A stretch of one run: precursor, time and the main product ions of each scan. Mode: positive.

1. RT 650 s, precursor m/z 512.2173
327.339 3
397.380 2
449.986 2
452.246 4
453.435 2
454.407 2
455.154 7
456.102 27
466.436 3
467.300 7
494.296 11
495.327 100
496.808 2
503.751 2

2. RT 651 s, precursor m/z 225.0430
105.033 31
109.086 1
151.135 2
165.146 5
169.170 2
179.224 8
183.055 4
189.228 4
197.210 4
207.177 41
208.142 4
209.002 100
210.092 1
211.057 3

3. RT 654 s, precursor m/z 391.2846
148.922 71
166.952 11
261.083 33
269.069 11
279.171 100
315.044 9
330.996 20
335.106 34
345.320 10
347.084 10
349.287 7
359.023 18
361.165 10
373.169 63

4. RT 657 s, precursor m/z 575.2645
351.292 44
435.743 26
479.253 100
488.325 29
490.375 32
516.008 36
517.194 76
518.142 55
519.259 37
539.215 31
545.365 28
556.895 89
557.626 84
558.379 28

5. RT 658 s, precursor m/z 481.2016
369.145 21
370.153 19
371.141 100
392.067 3
393.181 2
403.308 2
423.251 2
424.112 5
425.080 27
447.084 2
448.130 11
449.152 30
463.179 2
464.172 1

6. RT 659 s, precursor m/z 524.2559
337.183 8
338.347 5
339.277 24
426.084 14
465.256 6
466.218 21
469.228 30
479.252 37
480.109 10
481.275 18
482.161 8
506.214 100
507.180 12
515.940 10

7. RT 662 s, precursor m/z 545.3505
207.987 18
383.244 9
429.356 11
439.152 15
440.138 16
447.229 31
458.259 11
484.899 17
486.017 8
489.178 8
526.490 22
527.196 100
528.100 20
536.499 9

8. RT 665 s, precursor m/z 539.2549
311.259 6
313.274 8
315.384 5
401.372 24
478.942 14
480.114 17
481.223 100
482.953 5
494.656 10
495.313 12
503.287 11
506.217 30
521.159 35
522.151 58

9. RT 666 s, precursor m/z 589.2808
305.954 45
424.187 20
490.663 15
529.093 34
529.972 14
530.698 12
531.516 30
548.312 80
549.550 15
554.266 13
570.511 29
571.293 100
572.359 64
579.990 16

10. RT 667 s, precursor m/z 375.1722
263.047 46
319.109 100
375.172 57

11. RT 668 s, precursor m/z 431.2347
98.984 100
172.976 1
208.953 30
210.950 17
263.045 3
318.924 3
319.109 28
320.919 6
375.172 73
413.077 2

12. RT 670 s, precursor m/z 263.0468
116.080 3
135.092 2
149.135 2
161.202 2
167.096 2
173.989 3
181.099 2
199.122 5
206.134 3
208.226 6
217.234 3
218.185 4
221.017 4
245.226 100

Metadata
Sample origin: Homo sapiens
Mass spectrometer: LTQ Orbitrap Velos
Method: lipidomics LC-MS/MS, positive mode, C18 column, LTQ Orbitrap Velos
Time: 36 h
Material: cultured lung cells, lipid extract
Extract: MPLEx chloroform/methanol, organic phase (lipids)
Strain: Calu-3
Treatment: mock infection
Project: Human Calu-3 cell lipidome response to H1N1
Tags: omics, lipidomics, H7N9
Repository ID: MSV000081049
